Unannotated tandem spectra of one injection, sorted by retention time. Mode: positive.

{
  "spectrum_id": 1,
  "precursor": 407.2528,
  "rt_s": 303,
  "peakList": [[121.038, 208], [124.137, 219], [193.946, 203], [219.101, 251], [245.225, 262], [251.173, 203], [273.149, 166], [287.925, 192], [320.125, 198], [321.215, 342], [338.262, 433], [343.177, 224], [360.872, 246], [365.218, 299], [369.188, 203], [377.077, 246], [387.227, 155], [389.233, 198], [392.899, 230], [405.248, 214], [405.364, 208], [407.252, 999]]
}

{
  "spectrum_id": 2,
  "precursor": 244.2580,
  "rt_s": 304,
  "peakList": [[101.949, 711], [103.074, 960], [118.094, 922], [121.034, 941], [123.152, 865], [131.013, 615], [135.053, 922], [135.074, 903], [137.029, 691], [142.012, 922], [166.823, 691], [167.060, 672], [179.108, 691], [182.160, 615], [183.150, 615], [189.164, 480], [200.112, 653], [209.159, 749], [211.156, 999], [226.256, 691], [242.103, 672], [242.298, 999]]
}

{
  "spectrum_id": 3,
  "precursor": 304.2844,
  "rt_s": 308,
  "peakList": [[149.832, 87], [151.033, 186], [173.112, 232], [200.870, 261], [242.180, 197], [251.107, 261], [263.134, 250], [263.205, 226], [266.236, 180], [269.206, 134], [275.110, 192], [285.116, 378], [287.198, 232], [302.222, 424], [304.284, 999]]
}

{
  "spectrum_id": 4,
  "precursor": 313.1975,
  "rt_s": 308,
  "peakList": [[106.051, 70], [107.970, 61], [157.118, 52], [179.177, 65], [188.923, 47], [197.969, 60], [200.878, 55], [210.119, 48], [227.059, 55], [248.903, 52], [262.241, 66], [273.011, 53], [275.209, 49], [280.174, 65], [286.290, 48], [294.217, 55], [295.222, 51], [298.280, 48], [311.039, 69], [311.219, 96], [311.272, 183], [313.200, 999]]
}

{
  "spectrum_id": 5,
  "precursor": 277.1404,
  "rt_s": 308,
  "peakList": [[163.144, 400], [167.142, 335], [179.044, 157], [188.904, 314], [215.177, 178], [219.137, 371], [220.932, 185], [241.184, 278], [242.075, 250], [259.210, 136], [265.026, 200], [273.047, 128], [274.282, 250], [277.142, 999]]
}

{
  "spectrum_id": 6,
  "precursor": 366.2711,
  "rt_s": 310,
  "peakList": [[93.049, 114], [94.023, 71], [95.058, 74], [110.074, 233], [156.073, 141], [161.031, 72], [195.106, 84], [202.039, 82], [241.206, 67], [253.104, 63], [315.795, 84], [316.078, 95], [320.264, 120], [325.187, 101], [332.267, 101], [347.160, 78], [348.265, 95], [349.250, 95], [349.288, 93], [359.376, 76], [364.192, 65], [366.274, 999]]
}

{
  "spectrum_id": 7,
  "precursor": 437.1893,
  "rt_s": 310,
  "peakList": [[135.007, 132], [143.112, 85], [143.885, 30], [150.042, 22], [230.759, 82], [238.155, 85], [262.183, 104], [287.159, 60], [296.245, 162], [326.267, 132], [341.119, 112], [352.210, 137], [359.214, 104], [361.163, 96], [399.794, 82], [402.217, 104], [415.164, 58], [435.222, 77], [435.258, 145], [437.189, 999]]
}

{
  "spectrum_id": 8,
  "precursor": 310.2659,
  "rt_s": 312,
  "peakList": [[85.909, 599], [94.858, 442], [133.099, 457], [139.103, 385], [146.097, 528], [147.116, 500], [159.115, 557], [209.050, 628], [227.040, 471], [240.952, 457], [254.121, 528], [271.258, 599], [274.242, 500], [275.212, 500], [277.144, 457], [277.220, 642], [294.274, 471], [295.252, 614], [303.098, 471], [308.125, 999], [308.167, 343]]
}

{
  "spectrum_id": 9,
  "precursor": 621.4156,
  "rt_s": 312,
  "peakList": [[97.918, 198], [99.082, 231], [103.926, 299], [227.127, 243], [294.243, 237], [296.080, 215], [303.208, 322], [308.129, 198], [326.279, 310], [351.075, 226], [354.312, 198], [359.218, 260], [388.011, 215], [530.251, 198], [579.201, 231], [584.092, 203], [601.351, 265], [604.856, 265], [617.921, 260], [619.134, 220], [619.380, 485], [621.417, 999]]
}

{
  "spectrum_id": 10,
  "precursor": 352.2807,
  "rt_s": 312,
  "peakList": [[135.004, 328], [167.793, 404], [167.943, 267], [176.975, 145], [195.087, 275], [239.170, 130], [240.174, 313], [251.766, 137], [253.123, 214], [264.854, 297], [283.156, 320], [291.312, 366], [310.158, 229], [311.182, 275], [312.124, 267], [319.189, 252], [327.167, 229], [339.228, 252], [346.295, 480], [352.277, 999]]
}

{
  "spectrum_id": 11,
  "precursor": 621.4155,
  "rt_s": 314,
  "peakList": [[128.957, 53], [139.065, 54], [259.101, 67], [273.103, 69], [275.159, 53], [285.173, 73], [295.239, 53], [304.940, 57], [313.212, 53], [346.225, 69], [365.153, 72], [431.271, 55], [437.185, 55], [481.351, 53], [488.196, 72], [545.372, 49], [547.987, 55], [567.606, 63], [597.273, 53], [601.381, 57], [619.371, 57], [621.418, 999]]
}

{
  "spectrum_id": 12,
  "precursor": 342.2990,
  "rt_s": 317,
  "peakList": [[90.905, 398], [137.094, 462], [153.095, 518], [163.154, 361], [194.126, 416], [209.185, 426], [240.232, 999], [240.252, 333], [241.239, 333], [243.122, 351], [276.272, 416], [277.176, 416], [277.217, 416], [278.204, 370], [299.105, 490], [301.067, 426], [301.094, 370], [301.136, 342], [308.670, 426], [323.255, 500], [327.102, 361], [337.807, 435]]
}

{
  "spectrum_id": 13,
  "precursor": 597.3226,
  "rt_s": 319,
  "peakList": [[195.067, 657], [197.035, 506], [291.214, 575], [302.180, 479], [309.167, 575], [335.175, 493], [341.240, 534], [413.212, 547], [421.232, 630], [453.243, 588], [461.132, 520], [482.054, 643], [516.221, 616], [519.246, 506], [531.233, 424], [531.320, 452], [558.256, 410], [563.403, 520], [578.330, 452], [583.236, 452], [595.290, 452], [595.338, 999]]
}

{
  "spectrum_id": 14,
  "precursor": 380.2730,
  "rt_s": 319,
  "peakList": [[114.095, 826], [122.046, 723], [223.090, 586], [227.199, 826], [241.138, 826], [243.946, 792], [265.146, 723], [289.352, 758], [306.182, 775], [311.200, 637], [334.272, 603], [337.193, 947], [337.925, 620], [339.126, 844], [340.113, 603], [340.939, 672], [343.240, 706], [347.200, 775], [360.203, 689], [378.144, 637], [378.221, 809], [380.276, 999]]
}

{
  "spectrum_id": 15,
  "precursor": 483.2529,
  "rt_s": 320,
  "peakList": [[249.108, 118], [258.948, 140], [267.127, 109], [273.057, 90], [351.127, 93], [358.875, 109], [378.129, 93], [392.245, 115], [399.030, 100], [436.844, 103], [438.117, 156], [448.135, 93], [449.775, 131], [463.336, 134], [467.269, 100], [467.772, 96], [468.130, 140], [477.768, 118], [480.317, 125], [481.286, 96], [481.316, 96], [483.254, 999]]
}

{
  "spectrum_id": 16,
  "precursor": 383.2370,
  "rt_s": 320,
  "peakList": [[208.161, 201], [217.064, 195], [271.231, 195], [281.104, 229], [299.198, 123], [300.373, 223], [307.870, 156], [312.184, 134], [321.208, 246], [324.319, 123], [331.190, 195], [343.122, 50], [346.214, 223], [360.188, 223], [366.230, 240], [379.089, 246], [380.295, 262], [380.994, 67], [381.257, 999], [381.297, 123], [381.330, 218], [381.678, 45]]
}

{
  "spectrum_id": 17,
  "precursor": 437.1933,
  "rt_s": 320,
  "peakList": [[154.099, 112], [209.758, 99], [236.038, 112], [236.907, 67], [250.754, 72], [255.131, 69], [301.285, 53], [323.886, 75], [327.218, 96], [338.866, 91], [372.246, 88], [379.093, 93], [393.132, 123], [394.147, 75], [394.206, 115], [417.243, 110], [420.318, 88], [434.326, 72], [435.214, 91], [435.289, 206], [437.191, 999]]
}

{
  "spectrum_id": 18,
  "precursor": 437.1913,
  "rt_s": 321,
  "peakList": [[198.241, 49], [209.118, 88], [237.225, 56], [237.992, 38], [243.231, 59], [250.143, 62], [252.187, 57], [262.179, 45], [268.250, 42], [275.926, 57], [282.714, 41], [320.845, 36], [324.090, 50], [326.696, 60], [330.079, 46], [358.271, 45], [375.266, 36], [392.209, 55], [397.136, 52], [422.185, 39], [435.277, 105], [437.193, 999]]
}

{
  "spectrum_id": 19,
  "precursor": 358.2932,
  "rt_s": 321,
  "peakList": [[131.058, 110], [135.054, 277], [135.132, 82], [162.038, 114], [241.215, 117], [246.136, 135], [249.145, 291], [249.746, 100], [255.143, 156], [275.192, 110], [288.929, 231], [293.350, 100], [299.221, 260], [305.208, 85], [305.239, 96], [309.895, 164], [311.116, 149], [317.180, 89], [331.911, 139], [339.144, 110], [343.125, 153], [358.295, 999]]
}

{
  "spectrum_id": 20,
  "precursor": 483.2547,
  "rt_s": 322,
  "peakList": [[119.087, 429], [171.120, 322], [198.987, 297], [240.094, 132], [249.130, 355], [259.172, 330], [293.194, 429], [319.161, 83], [331.165, 173], [331.237, 347], [339.790, 223], [412.746, 297], [414.159, 347], [455.258, 289], [463.765, 305], [465.369, 264], [481.307, 182], [483.261, 999]]
}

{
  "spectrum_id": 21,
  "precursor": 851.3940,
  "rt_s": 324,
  "peakList": [[238.122, 75], [265.951, 73], [305.250, 68], [311.151, 61], [313.170, 70], [320.257, 83], [328.963, 65], [337.095, 68], [408.182, 75], [416.093, 71], [437.195, 999], [437.262, 71], [438.198, 172], [439.185, 63], [440.186, 66], [440.216, 85], [490.327, 81], [507.055, 58], [523.286, 58], [585.402, 78], [652.810, 70], [820.866, 71]]
}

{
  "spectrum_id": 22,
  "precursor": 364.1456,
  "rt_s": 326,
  "peakList": [[128.016, 455], [172.945, 311], [185.940, 477], [197.091, 300], [222.211, 178], [254.137, 355], [261.172, 377], [276.200, 366], [293.218, 466], [296.865, 189], [298.177, 255], [306.120, 655], [323.126, 999], [325.108, 355], [341.128, 322], [347.274, 133], [359.142, 333], [364.148, 433]]
}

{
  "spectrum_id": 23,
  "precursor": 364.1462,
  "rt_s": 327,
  "peakList": [[97.991, 145], [116.001, 266], [136.923, 999], [154.934, 362], [155.171, 218], [203.223, 362], [211.147, 354], [223.150, 403], [253.149, 370], [305.107, 354], [306.120, 201], [318.226, 274], [323.115, 838], [324.129, 129], [325.101, 137], [326.258, 250], [340.777, 193], [341.126, 403], [347.230, 250], [348.269, 306], [362.257, 274]]
}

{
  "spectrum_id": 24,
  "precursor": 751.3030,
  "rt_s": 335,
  "peakList": [[231.147, 66], [233.154, 80], [253.104, 83], [260.092, 64], [283.760, 94], [322.280, 87], [337.112, 184], [347.184, 99], [351.142, 73], [354.046, 88], [362.356, 64], [382.301, 69], [393.310, 75], [437.040, 66], [437.193, 999], [438.205, 146], [438.480, 73], [439.089, 83], [439.201, 68], [488.328, 76], [680.403, 94], [713.220, 66]]
}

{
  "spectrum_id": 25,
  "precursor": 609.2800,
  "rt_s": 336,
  "peakList": [[136.033, 230], [178.116, 236], [201.135, 323], [209.130, 348], [226.954, 254], [294.938, 230], [300.298, 341], [311.126, 999], [322.194, 248], [322.272, 832], [323.282, 509], [337.111, 502], [338.103, 242], [343.134, 652], [344.142, 236], [465.249, 298], [479.262, 254], [542.545, 323], [565.863, 248], [571.278, 273], [595.276, 261], [599.362, 379]]
}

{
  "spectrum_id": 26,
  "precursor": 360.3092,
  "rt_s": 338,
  "peakList": [[112.956, 159], [132.099, 196], [255.229, 351], [256.226, 98], [265.107, 151], [266.106, 147], [283.230, 102], [298.063, 135], [311.116, 37], [322.265, 175], [324.100, 188], [340.149, 184], [341.259, 151], [347.345, 41], [358.238, 114], [358.290, 151], [360.308, 999]]
}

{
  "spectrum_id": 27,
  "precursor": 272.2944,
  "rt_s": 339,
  "peakList": [[109.102, 193], [142.171, 87], [165.128, 80], [178.988, 100], [228.139, 173], [230.212, 119], [236.212, 112], [243.225, 42], [254.093, 109], [270.288, 125], [270.314, 398], [272.297, 999]]
}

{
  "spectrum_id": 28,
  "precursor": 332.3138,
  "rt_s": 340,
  "peakList": [[79.912, 193], [84.988, 124], [106.045, 201], [155.017, 136], [199.150, 144], [223.084, 241], [259.088, 205], [269.266, 177], [281.240, 185], [296.290, 169], [297.311, 160], [313.173, 152], [314.149, 156], [314.303, 261], [315.134, 177], [317.204, 52], [317.286, 76], [327.902, 173], [330.298, 293], [332.315, 999]]
}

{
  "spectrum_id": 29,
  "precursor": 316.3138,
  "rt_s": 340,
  "peakList": [[135.118, 400], [145.095, 588], [149.058, 999], [151.116, 599], [169.129, 658], [173.112, 470], [193.162, 400], [207.163, 388], [226.225, 541], [240.190, 353], [255.748, 388], [257.096, 306], [270.281, 564], [273.182, 493], [278.218, 317], [294.155, 658], [294.972, 353], [296.296, 447], [297.146, 529], [297.301, 541], [311.874, 411], [314.201, 400]]
}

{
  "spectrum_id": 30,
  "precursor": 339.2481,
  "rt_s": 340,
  "peakList": [[76.011, 105], [136.919, 118], [149.090, 102], [183.095, 118], [185.110, 99], [203.839, 135], [233.108, 105], [257.100, 85], [281.140, 102], [282.299, 124], [291.201, 143], [295.878, 91], [299.167, 187], [300.182, 94], [303.236, 96], [303.309, 85], [321.158, 113], [322.240, 91], [335.806, 91], [337.104, 999], [337.229, 162], [339.249, 347]]
}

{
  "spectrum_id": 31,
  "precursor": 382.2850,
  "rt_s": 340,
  "peakList": [[81.874, 402], [95.083, 369], [121.102, 456], [159.072, 445], [167.884, 250], [187.111, 391], [233.196, 239], [282.293, 391], [297.163, 434], [299.119, 271], [313.120, 315], [323.119, 369], [329.251, 293], [342.955, 293], [343.136, 456], [343.771, 261], [349.280, 500], [357.131, 423], [377.370, 217], [378.260, 206], [379.246, 554], [380.246, 999]]
}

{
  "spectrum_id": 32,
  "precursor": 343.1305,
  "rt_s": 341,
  "peakList": [[105.067, 318], [106.051, 210], [109.106, 199], [145.936, 193], [173.091, 193], [173.152, 307], [201.124, 216], [219.213, 221], [232.176, 301], [273.172, 210], [278.292, 295], [283.290, 221], [284.931, 261], [300.168, 312], [306.886, 233], [335.172, 182], [340.168, 182], [340.348, 238], [341.207, 193], [341.266, 255], [341.402, 210], [343.131, 999]]
}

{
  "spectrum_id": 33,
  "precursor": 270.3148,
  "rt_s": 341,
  "peakList": [[116.893, 359], [134.111, 446], [155.064, 407], [157.118, 369], [167.139, 359], [169.054, 388], [189.159, 388], [217.267, 87], [223.200, 466], [229.214, 330], [230.214, 427], [238.008, 446], [246.067, 145], [255.230, 514], [268.198, 301], [270.316, 999]]
}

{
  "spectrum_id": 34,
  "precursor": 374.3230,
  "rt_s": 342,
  "peakList": [[93.074, 121], [126.094, 91], [144.937, 96], [180.940, 123], [189.104, 100], [202.127, 100], [218.115, 91], [225.935, 94], [255.226, 340], [256.241, 119], [257.228, 96], [263.186, 125], [269.268, 100], [289.146, 123], [295.920, 87], [309.272, 82], [313.238, 103], [354.331, 100], [356.173, 107], [372.235, 89], [372.314, 573], [374.327, 999]]
}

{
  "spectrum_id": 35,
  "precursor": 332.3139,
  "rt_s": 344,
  "peakList": [[105.022, 175], [107.049, 186], [145.098, 171], [189.161, 190], [205.086, 139], [229.154, 135], [264.962, 150], [269.262, 150], [270.262, 168], [276.203, 62], [295.232, 146], [296.292, 142], [297.236, 179], [313.243, 139], [314.299, 390], [316.234, 139], [329.382, 142], [330.217, 175], [330.260, 139], [330.296, 124], [332.316, 999]]
}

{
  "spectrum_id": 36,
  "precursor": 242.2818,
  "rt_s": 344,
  "peakList": [[111.115, 265], [143.999, 318], [146.070, 318], [173.089, 292], [209.176, 159], [209.876, 203], [213.132, 451], [236.999, 44], [242.283, 999]]
}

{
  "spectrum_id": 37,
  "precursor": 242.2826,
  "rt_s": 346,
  "peakList": [[110.106, 226], [119.085, 197], [123.117, 183], [124.876, 130], [165.159, 226], [178.932, 307], [187.155, 173], [188.978, 183], [199.164, 192], [207.172, 77], [227.166, 110], [242.283, 999]]
}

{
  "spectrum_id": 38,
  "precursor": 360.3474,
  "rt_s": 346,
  "peakList": [[147.073, 833], [174.992, 981], [214.186, 648], [267.052, 648], [272.807, 111], [291.203, 648], [298.201, 666], [299.177, 925], [313.127, 999], [322.297, 555], [325.148, 592], [341.295, 685], [343.251, 629], [344.195, 629], [358.128, 240], [358.322, 666], [358.709, 166]]
}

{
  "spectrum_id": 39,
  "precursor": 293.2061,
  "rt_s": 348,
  "peakList": [[89.055, 223], [107.047, 260], [145.102, 223], [181.162, 194], [198.950, 204], [235.203, 170], [255.236, 151], [257.144, 133], [260.901, 175], [275.156, 47], [275.195, 350], [276.197, 133], [284.739, 156], [290.212, 104], [291.193, 180], [293.209, 999]]
}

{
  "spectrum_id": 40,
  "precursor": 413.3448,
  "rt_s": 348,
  "peakList": [[107.084, 237], [116.070, 167], [181.129, 208], [185.107, 266], [243.166, 185], [259.204, 271], [291.132, 312], [345.215, 254], [354.297, 208], [355.268, 196], [358.143, 185], [370.154, 231], [373.191, 248], [377.308, 231], [379.290, 179], [380.252, 260], [391.137, 248], [395.349, 260], [398.128, 196], [411.199, 202], [411.280, 219], [413.348, 999]]
}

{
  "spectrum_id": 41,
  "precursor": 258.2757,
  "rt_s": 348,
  "peakList": [[131.923, 181], [137.136, 202], [183.190, 212], [191.173, 212], [193.193, 191], [197.127, 254], [230.197, 155], [238.069, 98], [243.150, 228], [256.296, 999], [258.278, 461]]
}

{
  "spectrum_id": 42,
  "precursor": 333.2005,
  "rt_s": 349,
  "peakList": [[108.133, 118], [189.153, 588], [191.178, 274], [210.040, 941], [273.195, 725], [287.193, 823], [291.189, 803], [305.208, 823], [313.321, 764], [324.731, 666], [331.181, 999], [331.313, 666]]
}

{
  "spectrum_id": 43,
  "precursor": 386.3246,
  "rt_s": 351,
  "peakList": [[89.018, 50], [114.093, 69], [132.105, 60], [139.070, 72], [143.060, 62], [155.103, 56], [187.163, 81], [207.071, 59], [220.207, 62], [255.080, 65], [255.236, 56], [283.283, 78], [290.219, 63], [302.145, 62], [303.069, 83], [306.196, 95], [323.116, 53], [329.847, 63], [344.213, 86], [381.133, 65], [384.216, 63], [386.326, 999]]
}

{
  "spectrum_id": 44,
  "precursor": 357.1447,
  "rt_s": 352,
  "peakList": [[142.938, 73], [147.114, 72], [184.104, 81], [186.233, 58], [200.108, 52], [203.155, 72], [280.267, 55], [295.054, 58], [309.167, 81], [313.196, 116], [313.906, 69], [315.169, 64], [320.306, 72], [322.304, 58], [331.190, 53], [331.331, 81], [332.196, 69], [341.240, 108], [355.152, 999], [355.247, 81], [355.279, 58], [357.148, 597]]
}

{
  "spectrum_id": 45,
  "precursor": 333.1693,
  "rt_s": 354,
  "peakList": [[101.021, 64], [118.109, 98], [155.089, 74], [161.901, 66], [236.034, 108], [252.781, 81], [253.212, 999], [254.214, 401], [255.214, 84], [255.946, 69], [267.162, 103], [268.162, 170], [294.186, 64], [294.213, 81], [309.727, 116], [310.852, 108], [313.190, 103], [315.194, 118], [317.300, 118], [331.143, 69], [331.194, 93], [331.230, 76]]
}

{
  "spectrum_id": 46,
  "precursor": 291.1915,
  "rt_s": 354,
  "peakList": [[162.023, 209], [207.137, 256], [245.191, 235], [275.192, 120], [289.122, 267], [289.162, 173], [291.195, 999]]
}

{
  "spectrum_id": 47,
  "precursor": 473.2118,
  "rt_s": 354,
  "peakList": [[105.877, 320], [136.907, 353], [142.097, 306], [145.100, 279], [203.090, 292], [236.160, 333], [241.150, 251], [293.211, 245], [307.224, 272], [316.195, 265], [329.248, 320], [333.247, 306], [351.138, 353], [369.155, 380], [390.166, 360], [405.172, 421], [407.848, 258], [410.182, 258], [428.182, 428], [429.169, 557], [433.108, 279], [473.216, 999]]
}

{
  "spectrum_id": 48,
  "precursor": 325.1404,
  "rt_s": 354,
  "peakList": [[141.046, 137], [142.934, 141], [154.977, 85], [157.123, 162], [160.943, 188], [161.003, 175], [203.110, 256], [261.146, 124], [279.218, 26], [279.268, 175], [285.283, 98], [303.156, 166], [308.188, 128], [308.265, 102], [308.293, 171], [311.312, 107], [323.127, 98], [325.143, 999]]
}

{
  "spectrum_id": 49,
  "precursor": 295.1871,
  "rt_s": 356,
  "peakList": [[112.034, 69], [123.081, 84], [138.135, 90], [160.136, 95], [179.842, 90], [193.126, 67], [203.212, 84], [221.903, 40], [231.134, 93], [233.154, 88], [237.222, 88], [246.061, 65], [251.208, 86], [255.236, 50], [255.901, 76], [275.205, 196], [276.193, 69], [279.235, 109], [279.954, 88], [289.965, 116], [293.208, 151], [295.188, 999]]
}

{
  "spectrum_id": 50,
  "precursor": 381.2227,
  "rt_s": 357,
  "peakList": [[98.056, 150], [165.023, 132], [215.028, 104], [220.917, 132], [229.030, 173], [240.153, 107], [263.134, 115], [267.156, 109], [273.182, 81], [289.146, 104], [315.196, 147], [316.878, 98], [337.906, 89], [343.133, 83], [349.272, 118], [363.269, 89], [365.290, 121], [366.291, 135], [378.245, 92], [379.185, 132], [379.254, 190], [381.226, 999]]
}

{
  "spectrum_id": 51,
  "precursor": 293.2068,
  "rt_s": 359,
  "peakList": [[120.855, 185], [140.048, 142], [148.064, 197], [159.112, 134], [235.173, 126], [244.138, 220], [253.085, 87], [257.208, 118], [258.275, 165], [274.809, 31], [274.918, 59], [275.197, 134], [275.892, 102], [291.156, 212], [291.191, 165], [293.208, 999]]
}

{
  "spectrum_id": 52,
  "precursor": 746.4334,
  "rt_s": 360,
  "peakList": [[146.945, 304], [227.206, 402], [261.171, 256], [295.156, 311], [299.160, 225], [355.152, 231], [357.150, 219], [361.143, 262], [410.251, 225], [433.240, 304], [439.417, 353], [539.336, 237], [540.626, 347], [559.079, 256], [652.280, 262], [680.043, 304], [680.401, 256], [710.415, 256], [711.885, 304], [737.456, 237], [744.422, 262], [746.427, 999]]
}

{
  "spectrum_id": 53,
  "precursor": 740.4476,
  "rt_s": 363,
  "peakList": [[227.202, 597], [308.866, 486], [321.229, 541], [336.141, 500], [355.826, 638], [367.255, 555], [385.216, 763], [387.140, 513], [463.331, 624], [466.915, 500], [501.294, 652], [518.320, 597], [561.113, 486], [564.352, 666], [674.408, 624], [689.433, 638], [737.408, 666], [737.455, 541], [737.972, 860], [738.083, 500], [738.484, 999], [740.446, 833]]
}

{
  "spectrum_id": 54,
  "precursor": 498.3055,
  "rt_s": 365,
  "peakList": [[104.107, 101], [113.978, 83], [166.985, 116], [227.124, 79], [233.872, 88], [235.136, 107], [255.984, 101], [265.150, 86], [310.207, 109], [343.184, 94], [345.996, 81], [379.198, 109], [405.725, 94], [413.256, 77], [423.343, 92], [439.364, 116], [461.162, 79], [479.881, 86], [487.299, 86], [496.285, 103], [496.335, 120], [498.310, 999]]
}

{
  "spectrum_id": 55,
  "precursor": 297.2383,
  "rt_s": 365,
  "peakList": [[95.050, 305], [95.089, 269], [121.104, 283], [138.067, 255], [139.150, 333], [183.093, 149], [189.161, 255], [253.272, 369], [256.236, 234], [257.151, 439], [257.243, 298], [258.247, 298], [272.074, 340], [278.889, 227], [279.228, 128], [280.247, 248], [280.273, 475], [282.249, 354], [295.215, 361], [297.239, 999]]
}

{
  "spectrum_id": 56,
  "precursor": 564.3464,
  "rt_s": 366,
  "peakList": [[166.089, 329], [232.125, 245], [243.154, 354], [269.167, 245], [270.216, 245], [297.232, 239], [317.197, 251], [378.256, 258], [399.175, 239], [432.756, 245], [462.120, 258], [485.394, 303], [513.074, 245], [519.114, 271], [540.993, 342], [544.387, 251], [561.256, 425], [561.342, 477], [561.384, 258], [561.657, 258], [561.874, 290], [564.346, 999]]
}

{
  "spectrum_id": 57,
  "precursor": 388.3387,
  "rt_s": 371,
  "peakList": [[117.932, 192], [132.097, 106], [199.150, 352], [261.230, 209], [263.819, 164], [283.268, 237], [314.220, 61], [323.222, 262], [323.288, 78], [325.173, 172], [334.331, 135], [349.172, 246], [372.280, 143], [386.190, 102], [386.335, 258], [388.342, 999]]
}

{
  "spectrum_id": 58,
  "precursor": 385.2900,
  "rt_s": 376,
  "peakList": [[148.011, 233], [183.142, 280], [209.070, 103], [225.227, 363], [240.850, 267], [267.234, 322], [272.163, 253], [278.258, 280], [279.075, 280], [284.162, 192], [291.251, 301], [324.213, 219], [341.189, 335], [349.284, 219], [357.402, 267], [366.158, 205], [385.295, 999]]
}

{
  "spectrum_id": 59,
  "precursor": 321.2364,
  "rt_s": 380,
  "peakList": [[231.179, 165], [285.344, 182], [303.229, 153], [318.137, 141], [319.227, 394], [321.237, 999]]
}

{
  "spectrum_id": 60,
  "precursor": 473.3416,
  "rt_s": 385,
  "peakList": [[113.963, 99], [155.106, 101], [162.129, 76], [163.111, 94], [201.075, 113], [210.121, 106], [228.058, 84], [234.082, 104], [337.197, 89], [341.145, 81], [364.199, 94], [408.142, 89], [425.307, 84], [433.145, 76], [447.499, 76], [451.144, 81], [453.366, 104], [457.358, 104], [470.389, 106], [471.277, 168], [471.464, 94], [473.343, 999]]
}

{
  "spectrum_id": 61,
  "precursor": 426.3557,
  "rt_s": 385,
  "peakList": [[129.054, 183], [148.986, 223], [178.142, 201], [198.042, 152], [200.123, 214], [211.069, 178], [253.063, 174], [265.243, 143], [291.197, 174], [309.273, 326], [309.307, 170], [310.288, 147], [355.223, 196], [367.286, 156], [369.176, 192], [385.170, 268], [387.141, 285], [401.184, 147], [409.297, 138], [424.252, 201], [424.285, 263], [426.358, 999]]
}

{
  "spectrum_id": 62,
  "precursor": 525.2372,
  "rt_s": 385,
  "peakList": [[133.083, 341], [189.038, 308], [189.096, 400], [207.054, 466], [226.184, 408], [226.941, 333], [233.072, 358], [241.150, 441], [247.935, 383], [251.085, 400], [270.187, 316], [285.176, 308], [287.186, 566], [313.193, 316], [331.223, 416], [401.259, 333], [440.315, 316], [518.162, 308], [522.352, 450], [523.235, 350], [523.351, 716], [525.237, 999]]
}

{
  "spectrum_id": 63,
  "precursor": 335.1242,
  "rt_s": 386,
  "peakList": [[82.885, 83], [83.003, 85], [145.146, 112], [179.134, 92], [188.114, 94], [230.741, 92], [242.856, 71], [266.909, 87], [276.746, 75], [277.147, 92], [290.888, 110], [295.168, 425], [296.135, 79], [296.168, 223], [298.125, 83], [305.131, 67], [306.238, 85], [313.174, 152], [315.275, 92], [333.200, 73], [333.332, 98], [335.125, 999]]
}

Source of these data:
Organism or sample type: Homo sapiens
MS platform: maXis
Preparation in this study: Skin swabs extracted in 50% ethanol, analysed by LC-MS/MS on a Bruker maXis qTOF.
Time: day 1
Material: facial skin swab
Data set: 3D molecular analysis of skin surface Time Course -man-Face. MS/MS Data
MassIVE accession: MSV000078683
